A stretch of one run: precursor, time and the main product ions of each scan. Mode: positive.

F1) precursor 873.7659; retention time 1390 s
Mass|Abundance
529.2754|3
548.6143|4
575.6113|16
576.4739|19
577.2803|22
578.3370|15
599.5983|10
600.3675|4
601.8740|18
602.5930|4
687.5041|3
838.4695|10
856.5392|100

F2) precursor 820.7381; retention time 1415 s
Mass|Abundance
263.1412|3
285.1604|2
519.3433|2
521.3622|28
522.4398|3
523.4041|63
546.4158|7
547.3922|100
549.3922|40
551.4166|2
552.4188|2
574.4539|3
575.4254|84
576.4388|8
577.4402|12
578.4161|5
603.4438|7
802.5430|5
803.5396|13

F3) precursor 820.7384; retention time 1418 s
Mass|Abundance
263.1950|4
285.2134|2
313.2103|3
521.4103|28
523.4079|67
546.4307|4
547.3800|100
549.3986|44
551.3145|2
574.5089|3
575.4052|89
576.4656|4
577.4381|13
578.4438|4
603.4466|7
785.5206|2
802.5180|4
803.4954|15

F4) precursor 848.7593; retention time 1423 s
Mass|Abundance
279.1868|2
548.5215|18
549.2917|11
550.0374|8
550.5964|61
551.4651|33
565.4587|2
567.6503|4
573.4766|25
574.4808|64
575.3529|100
576.2936|37
577.2975|48
577.8558|6
585.6463|2
601.5710|4
602.5625|24
603.2562|29
603.7709|4
648.6056|5
813.9921|5
831.7112|79

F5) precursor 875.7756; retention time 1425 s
Mass|Abundance
575.4494|4
576.4616|13
577.4714|11
578.4360|13
600.4501|5
601.5040|11
602.5136|10
603.5669|3
604.4684|2
840.7735|8
857.6741|2
858.6156|100

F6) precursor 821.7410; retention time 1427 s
Mass|Abundance
285.2710|5
286.2765|5
320.3700|4
521.2905|17
522.3961|29
523.3466|36
524.4991|49
547.3769|64
548.3749|80
549.4911|2
550.2313|32
550.8515|4
552.3130|4
575.4788|23
576.4369|100
577.6432|3
578.4341|12
603.5150|3
604.3859|10
803.6978|8
804.5151|15

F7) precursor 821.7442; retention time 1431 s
Mass|Abundance
245.0029|2
263.1753|3
521.3200|7
522.4083|14
523.4007|34
524.3070|46
547.4340|33
548.4028|100
549.5263|9
550.5729|35
552.2382|3
574.4755|6
575.4250|29
576.4150|75
578.2665|5
603.3607|7
604.2308|2
804.4278|13

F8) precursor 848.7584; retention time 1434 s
Mass|Abundance
313.2193|11
314.2635|7
547.5304|5
548.4274|14
549.3497|28
550.5224|45
551.4875|26
573.4908|17
574.3604|39
575.4351|93
576.4851|52
577.4680|55
578.4061|5
579.5680|5
590.2812|4
601.3658|6
602.4517|22
603.4108|20
813.3307|8
813.9321|12
831.1109|10
831.7263|100

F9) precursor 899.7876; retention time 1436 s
Mass|Abundance
599.4838|26
600.4674|29
601.4883|29
602.4560|36
603.5005|2
604.4835|2
864.6698|6
881.6647|22
882.6371|100

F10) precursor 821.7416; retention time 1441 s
Mass|Abundance
235.9566|6
521.2957|8
522.3373|12
523.3827|25
524.5328|54
547.3768|58
548.4988|95
549.6382|20
550.5151|21
552.5732|4
575.3602|28
576.3893|100
577.4951|7
578.6102|16
592.4550|2
603.4563|6
604.6061|15
606.5403|4
786.4841|7
803.5127|6
804.4742|33

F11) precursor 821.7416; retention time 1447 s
Mass|Abundance
189.1676|2
263.2651|6
264.1507|7
318.9515|3
521.3968|5
522.4142|13
523.4316|40
524.4810|47
546.6779|3
547.4622|42
548.3835|80
549.4353|4
550.3679|18
552.5848|2
575.4384|25
576.3957|100
578.4258|14
604.6050|16
804.4579|12

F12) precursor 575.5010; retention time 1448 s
Mass|Abundance
133.0341|7
145.0871|8
147.0715|13
161.0918|14
163.1149|23
165.1980|7
175.2181|22
177.2013|14
185.1510|7
189.1254|16
221.1201|8
237.1802|13
239.0693|28
245.2785|33
249.1938|7
263.1762|77
265.1909|14
301.1763|11
313.1885|40
319.2227|100
339.2102|8
501.3933|29

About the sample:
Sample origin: Mus musculus
MS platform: LTQ-FT Thermo Scientific
Material: hepatocyte lipid droplets
Method: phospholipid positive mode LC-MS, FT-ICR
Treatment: fasted, normal chow diet
Genotype: wild type
Data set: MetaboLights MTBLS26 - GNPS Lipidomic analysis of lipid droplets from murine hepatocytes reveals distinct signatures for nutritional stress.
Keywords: murine
